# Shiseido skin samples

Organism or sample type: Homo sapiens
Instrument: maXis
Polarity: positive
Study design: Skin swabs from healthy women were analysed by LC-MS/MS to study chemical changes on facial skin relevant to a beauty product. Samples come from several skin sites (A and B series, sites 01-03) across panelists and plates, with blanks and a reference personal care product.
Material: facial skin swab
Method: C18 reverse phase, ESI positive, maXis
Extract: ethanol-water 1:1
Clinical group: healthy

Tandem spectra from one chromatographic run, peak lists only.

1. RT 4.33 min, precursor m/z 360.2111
87.043 7
103.075 11
104.082 9
161.117 9
253.914 11
261.919 7
264.881 10
285.848 8
293.867 7
311.886 8
312.907 9
350.372 9
358.207 10
360.215 100

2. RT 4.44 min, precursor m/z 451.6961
133.085 17
170.995 9
232.998 19
293.015 9
347.027 9
349.005 15
431.689 9
440.189 100
440.693 53
441.191 17
441.702 10
448.776 22
449.269 24
449.772 21

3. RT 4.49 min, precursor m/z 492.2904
103.076 13
147.099 3
161.116 3
181.109 2
184.123 2
227.125 2
233.069 2
239.143 3
305.830 2
375.201 2
489.292 11
489.788 6
490.302 5
492.291 100

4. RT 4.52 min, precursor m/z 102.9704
79.018 13
84.959 92
85.967 33
91.028 32
94.115 6
102.970 100

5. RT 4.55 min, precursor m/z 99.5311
79.017 63
88.006 20
88.024 100
88.124 12
90.018 30
91.025 3
96.010 4
97.008 14
97.028 54

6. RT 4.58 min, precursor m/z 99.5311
79.017 100
80.993 7
88.024 39
97.033 77

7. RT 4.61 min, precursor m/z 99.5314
89.508 16
90.526 100
97.458 7
97.861 5
99.530 95

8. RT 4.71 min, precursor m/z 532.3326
89.060 56
103.077 100
117.090 76
131.106 26
133.086 59
147.108 45
161.115 38
177.112 79
191.127 31
195.117 26
499.291 28
507.499 25
530.284 60
530.785 36

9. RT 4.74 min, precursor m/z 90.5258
88.024 100

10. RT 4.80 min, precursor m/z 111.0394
79.017 82
88.023 100
92.028 40
97.027 33
100.033 48
102.034 43
108.020 42

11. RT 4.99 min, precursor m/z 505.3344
103.074 6
147.099 4
217.131 3
278.865 5
284.865 4
304.878 4
349.902 3
398.881 4
413.314 3
458.823 3
499.451 4
503.289 12
503.337 8
505.334 100

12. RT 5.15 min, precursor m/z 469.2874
103.075 7
117.093 6
131.104 4
133.088 3
147.101 3
161.119 2
177.113 2
201.132 2
202.121 2
223.141 2
466.275 7
466.781 10
467.279 9
469.288 100

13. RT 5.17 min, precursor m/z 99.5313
79.018 47
80.993 32
88.023 100

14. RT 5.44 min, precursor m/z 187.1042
84.960 37
109.101 21
113.988 85
131.995 63
150.008 58
152.945 28
166.071 18
168.017 100
170.963 22
175.957 10
183.172 47
185.101 49

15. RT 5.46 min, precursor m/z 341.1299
136.921 18
154.932 17
172.941 18
190.953 70
208.964 14
236.877 6
261.171 9
293.884 6
305.132 5
306.255 5
313.090 7
323.125 7
339.255 7
341.131 100

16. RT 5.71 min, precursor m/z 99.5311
77.937 11
79.017 62
80.017 8
84.959 11
88.024 100
88.070 2
88.099 6
91.026 4
96.007 11
97.008 11
97.027 51

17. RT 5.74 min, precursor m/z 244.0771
109.064 27
119.087 21
147.081 100
148.085 28
162.959 17
184.944 31
203.907 32
213.932 49
221.928 41
224.062 21
225.030 23
229.129 23
231.938 28
241.012 16

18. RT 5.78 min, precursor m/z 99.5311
79.018 30
88.023 48
97.029 100

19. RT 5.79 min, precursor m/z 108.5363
79.519 20
90.949 26
93.896 31
98.511 100
105.159 10

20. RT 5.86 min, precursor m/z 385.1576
225.151 6
241.149 13
261.171 15
262.178 5
269.182 15
287.191 21
288.192 7
305.197 22
349.133 13
350.138 7
351.138 5
367.147 74
368.154 12
385.158 100

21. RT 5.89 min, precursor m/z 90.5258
79.016 76
81.521 24
88.023 100

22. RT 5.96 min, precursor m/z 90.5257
79.025 5
87.008 3
88.023 100

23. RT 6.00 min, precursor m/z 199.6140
98.975 99
103.022 100
107.086 80
121.099 95
133.043 57
140.957 73
149.012 66
160.948 58
167.019 96
175.953 74
176.978 69
183.012 59
188.103 78
191.938 82

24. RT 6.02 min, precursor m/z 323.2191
165.093 9
189.098 9
238.891 11
242.933 8
245.901 9
249.096 6
292.200 10
293.021 11
299.906 9
302.190 9
309.916 6
312.052 7
315.036 7
323.219 100

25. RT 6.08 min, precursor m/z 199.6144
97.066 51
100.987 23
113.986 23
131.002 97
135.119 35
149.014 58
164.990 38
167.023 100
167.143 23
168.026 22
169.028 21
179.098 61
185.958 26
188.106 84

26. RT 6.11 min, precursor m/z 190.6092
96.104 51
100.990 30
110.093 34
131.998 40
141.133 65
149.009 100
155.007 53
167.021 79
167.994 53
168.014 100
169.021 45
172.954 51
173.023 73
188.973 42

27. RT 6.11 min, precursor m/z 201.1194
84.959 55
86.103 55
113.984 28
131.992 64
137.129 73
137.945 13
150.005 59
154.886 26
163.938 59
168.016 100
174.973 73
176.968 58
196.983 73

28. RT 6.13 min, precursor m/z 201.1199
109.112 25
113.983 59
131.975 23
149.989 15
159.967 32
168.018 100
181.951 35
190.111 44
191.032 7
193.192 50

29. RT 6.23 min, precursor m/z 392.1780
98.066 9
136.920 16
172.952 22
190.952 45
246.906 12
274.825 10
276.129 10
310.329 10
351.151 11
369.163 100
371.199 14
373.154 15
387.170 70
392.179 15

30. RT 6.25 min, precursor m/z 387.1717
136.924 7
172.943 19
177.038 8
190.951 12
191.060 8
275.153 7
333.142 19
334.145 9
350.002 7
351.156 8
369.165 100
370.160 11
385.293 11
387.171 69

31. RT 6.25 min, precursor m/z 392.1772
154.930 16
172.943 31
190.949 52
196.973 15
208.961 22
240.893 19
294.051 13
351.148 12
369.160 100
371.878 13
373.005 13
387.176 68
388.181 20
390.388 14

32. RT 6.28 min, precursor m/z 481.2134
133.084 12
142.081 8
177.111 10
218.100 9
225.153 11
227.197 8
261.168 7
331.212 12
401.257 15
419.271 8
464.261 7
478.958 12
479.294 9
481.213 100

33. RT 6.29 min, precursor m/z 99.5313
79.018 23
80.996 19
87.007 18
88.022 78
97.028 100
97.980 4

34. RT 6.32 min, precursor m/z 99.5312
79.017 59
88.024 100
91.046 4
97.026 19

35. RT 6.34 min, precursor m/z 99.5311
79.018 34
88.023 100
88.077 19
91.028 17
97.013 19
97.028 45

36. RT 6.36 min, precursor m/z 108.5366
87.009 44
88.022 56
90.961 38
91.035 47
97.029 100

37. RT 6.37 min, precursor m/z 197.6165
95.090 32
109.026 18
131.001 20
131.018 22
137.133 23
138.061 16
148.072 34
149.011 82
149.131 25
167.025 30
186.108 100
195.105 27

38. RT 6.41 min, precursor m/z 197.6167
95.091 13
109.106 14
111.078 29
121.101 16
131.000 25
149.012 100
149.133 12
161.084 43
167.024 44
174.969 28
177.100 13
184.066 14
186.107 43
195.123 32

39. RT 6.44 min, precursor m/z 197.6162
103.021 30
121.104 39
122.105 27
130.990 18
149.012 39
150.012 17
155.141 16
164.143 10
167.021 100
174.970 29
178.980 17
186.110 42
189.039 9
195.111 52

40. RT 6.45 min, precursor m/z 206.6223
121.102 30
149.018 47
149.065 30
163.177 25
167.001 32
170.966 82
186.002 42
186.104 100
187.225 31
188.972 26
193.981 51

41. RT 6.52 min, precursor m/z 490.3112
161.142 9
177.114 10
191.179 10
253.216 37
265.150 18
283.157 100
284.159 16
301.170 79
302.172 17
321.126 10
487.304 9
487.364 21
488.365 12
490.309 57

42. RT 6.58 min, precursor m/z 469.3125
133.090 3
166.930 3
251.078 3
255.232 3
257.176 3
281.162 4
283.177 3
312.848 3
327.215 3
366.187 3
415.489 4
451.204 13
466.015 4
469.311 100

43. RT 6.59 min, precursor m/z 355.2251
111.081 7
160.954 5
189.049 10
225.157 6
233.071 7
272.322 5
277.100 9
292.899 8
293.863 5
307.896 5
308.910 10
338.349 5
338.910 5
355.226 100

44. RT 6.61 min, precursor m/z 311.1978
127.115 4
161.065 4
163.024 3
189.069 3
197.885 3
205.095 3
228.103 4
233.070 6
245.161 6
251.080 7
277.099 4
289.200 4
292.905 3
311.196 100

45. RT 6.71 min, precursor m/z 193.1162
109.100 18
131.000 31
135.117 25
143.948 28
148.960 16
149.015 81
158.967 37
167.025 100
169.160 24
174.977 24
176.981 24
184.111 34

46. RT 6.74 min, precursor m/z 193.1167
82.982 34
95.086 38
98.971 34
112.030 44
121.132 32
123.117 100
131.009 73
135.041 34
149.016 54
149.131 26
167.024 89
176.967 25
185.031 56
193.115 91

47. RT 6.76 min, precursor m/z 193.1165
100.994 19
111.083 28
130.997 64
135.000 19
135.117 42
149.015 100
149.069 25
167.028 71
171.789 5
174.974 28
176.983 23
183.131 6
185.031 26
193.113 17

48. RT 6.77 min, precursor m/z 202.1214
94.070 13
116.985 12
131.003 57
135.114 16
149.012 98
155.039 8
167.023 29
177.168 10
185.031 14
193.054 15
193.120 100

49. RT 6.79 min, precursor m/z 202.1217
93.070 67
95.086 58
131.009 51
167.030 48
193.112 63
202.120 100

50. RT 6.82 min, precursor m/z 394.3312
95.050 57
133.083 49
141.089 52
224.264 51
238.985 43
277.106 43
282.153 78
295.204 66
315.221 48
333.223 69
340.056 45
348.319 100
349.328 78
362.187 44

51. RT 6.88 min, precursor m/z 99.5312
79.017 50
82.066 18
88.023 100
91.028 19
97.027 22

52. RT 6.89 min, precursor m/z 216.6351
91.053 40
113.001 59
119.086 50
149.009 67
153.025 62
167.023 54
181.094 56
183.115 39
186.117 65
192.994 58
199.070 45
205.129 80
206.127 46
215.126 100

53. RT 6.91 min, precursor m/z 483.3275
133.089 10
161.061 6
234.938 6
276.900 6
283.180 8
292.138 7
335.822 6
382.209 8
399.248 7
415.835 8
422.190 8
439.186 8
481.689 10
483.327 100

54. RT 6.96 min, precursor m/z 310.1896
95.085 15
226.069 21
233.077 26
247.881 14
255.226 23
263.077 19
266.333 17
268.166 14
275.206 22
280.143 14
285.174 31
303.116 16
303.187 74
310.190 100

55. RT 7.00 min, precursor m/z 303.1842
231.092 5
251.086 3
258.223 6
263.199 4
266.285 4
267.160 6
268.157 5
285.099 3
285.176 17
286.885 5
303.182 100

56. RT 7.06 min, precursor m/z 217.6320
84.959 52
130.998 100
133.005 31
149.012 93
167.027 93
169.104 48
177.008 34
178.110 20
182.115 48
185.032 20
188.110 41
197.132 34
206.127 77
215.133 82

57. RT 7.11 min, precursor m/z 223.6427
129.088 8
131.015 35
135.116 42
149.009 37
159.098 41
167.021 97
167.989 11
186.036 34
188.960 22
190.037 47
203.133 100
203.252 64
211.112 23
212.134 76

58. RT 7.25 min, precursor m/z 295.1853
97.101 4
145.052 3
154.057 8
163.027 4
176.070 37
183.082 4
189.043 4
237.065 4
242.158 3
263.079 13
264.086 4
283.261 13
284.276 3
295.185 100

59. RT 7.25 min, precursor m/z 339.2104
152.066 6
175.027 8
176.067 7
189.046 5
189.078 4
198.086 9
211.094 12
220.098 7
233.070 9
263.078 6
283.260 28
284.263 4
307.099 6
339.213 100

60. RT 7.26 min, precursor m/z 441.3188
131.002 2
221.149 2
233.072 2
240.116 3
273.186 3
283.258 3
284.268 2
322.213 2
339.211 4
339.244 2
357.230 5
395.244 4
436.273 2
441.318 100

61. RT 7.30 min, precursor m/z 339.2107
176.073 11
189.077 17
198.083 17
207.055 15
220.103 12
283.261 28
284.277 11
286.173 10
289.095 13
317.196 30
319.199 14
321.209 11
337.201 32
339.210 100

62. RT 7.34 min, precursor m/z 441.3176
131.002 2
212.062 2
286.955 2
321.213 5
339.220 22
340.227 2
341.253 2
357.233 11
358.237 2
395.245 6
395.327 2
413.259 4
414.261 3
441.318 100

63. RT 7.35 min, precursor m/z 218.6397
93.069 15
98.977 18
108.030 13
109.101 14
121.101 29
122.995 12
123.119 12
131.000 40
135.117 19
149.012 63
167.023 63
175.097 17
207.129 50
217.105 100

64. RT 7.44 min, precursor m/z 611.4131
133.088 7
174.081 5
177.111 7
233.065 4
283.267 7
284.266 4
309.283 10
311.292 4
312.304 4
440.826 4
514.352 4
528.333 4
609.419 8
611.411 100

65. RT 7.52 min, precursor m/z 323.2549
154.996 6
182.069 3
183.070 5
189.040 8
191.075 8
205.090 7
208.867 5
233.065 5
251.240 3
256.899 8
277.098 4
293.898 6
307.199 9
323.255 100

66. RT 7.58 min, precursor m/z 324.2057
183.075 16
191.978 12
223.069 11
233.070 34
234.074 13
251.075 26
259.122 13
283.262 46
285.276 11
295.200 11
311.294 15
312.747 24
313.205 15
324.204 100

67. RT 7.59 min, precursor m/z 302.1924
130.052 23
157.128 20
161.067 14
174.072 12
183.076 56
202.953 12
233.068 25
235.072 16
251.081 21
252.094 20
277.099 50
283.260 62
284.269 41
302.191 100

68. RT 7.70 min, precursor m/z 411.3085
93.068 12
280.104 7
294.319 9
331.213 11
341.233 13
344.262 6
357.038 8
364.156 13
368.831 2
390.898 11
393.884 7
411.304 100

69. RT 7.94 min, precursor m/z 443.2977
89.060 25
176.102 24
247.133 22
271.930 38
294.037 30
296.882 23
311.301 22
315.169 38
360.846 24
437.143 21
440.796 41
441.312 19
441.355 100
443.300 64

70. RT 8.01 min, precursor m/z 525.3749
201.165 79
223.143 60
232.130 100
240.023 69
250.250 80
366.945 84
370.190 55
413.054 51
428.805 66
442.774 80
475.397 64
507.478 73
523.339 74
523.605 66

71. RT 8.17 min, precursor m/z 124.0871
123.091 23
124.052 6
124.089 100

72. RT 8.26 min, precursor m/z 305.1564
134.994 4
212.232 5
241.864 6
303.145 5
305.160 100

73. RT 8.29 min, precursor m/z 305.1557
83.021 8
169.006 7
222.861 6
238.919 9
246.883 7
247.107 7
296.883 1
303.178 7
305.158 100

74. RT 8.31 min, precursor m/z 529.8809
102.098 72
133.086 77
175.120 61
234.180 77
254.142 86
284.883 64
298.176 64
362.884 67
407.359 48
430.316 55
526.293 48
527.385 100
527.414 75
528.279 61

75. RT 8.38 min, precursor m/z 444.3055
220.973 11
226.158 12
249.258 13
275.284 16
305.001 14
338.166 10
338.284 13
353.239 12
360.322 20
362.832 12
421.243 11
441.354 18
442.297 17
444.304 100

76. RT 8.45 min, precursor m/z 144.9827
121.965 82
123.962 8
131.963 13
144.981 100

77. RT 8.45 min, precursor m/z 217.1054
200.926 21
217.107 100

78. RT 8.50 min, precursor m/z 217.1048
176.958 9
217.105 100

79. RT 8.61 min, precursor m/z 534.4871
125.097 25
128.154 22
137.133 19
255.155 21
264.234 19
268.255 25
282.278 28
296.259 26
473.374 26
504.101 18
517.405 19
524.629 23
531.369 29
534.489 100

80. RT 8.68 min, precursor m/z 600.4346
115.112 76
117.096 14
173.154 100
175.134 33
185.139 14
191.163 13
214.150 21
231.194 34
262.935 15
289.240 15
371.240 22
427.306 16
429.288 16
597.868 15

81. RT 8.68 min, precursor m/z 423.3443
97.063 9
117.092 8
184.888 7
240.915 7
241.914 6
262.905 9
284.805 5
300.881 6
360.847 17
378.857 5
378.870 7
405.362 6
407.295 7
423.347 100

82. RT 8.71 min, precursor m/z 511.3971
199.147 9
222.909 11
226.960 8
250.254 7
311.298 8
356.837 10
360.853 5
381.294 6
384.831 8
428.840 11
481.342 8
496.486 7
509.044 10
511.400 100

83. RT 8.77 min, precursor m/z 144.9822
102.068 12
103.956 12
121.966 100
123.973 15
144.981 85

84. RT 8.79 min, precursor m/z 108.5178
89.897 100

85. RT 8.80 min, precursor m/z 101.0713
100.078 27
101.071 100

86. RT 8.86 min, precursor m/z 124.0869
107.066 1
124.087 100

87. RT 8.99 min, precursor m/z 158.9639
90.978 100

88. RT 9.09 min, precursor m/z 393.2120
90.985 19
144.036 4
149.039 12
190.901 9
223.003 16
226.954 21
258.959 8
391.242 34
393.209 100

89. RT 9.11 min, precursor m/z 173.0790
107.951 32
113.073 36
151.558 5
173.083 100

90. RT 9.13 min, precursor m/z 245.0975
176.026 23
176.067 25
231.078 22
245.097 100

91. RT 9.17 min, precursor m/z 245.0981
124.082 11
205.149 21
245.096 100
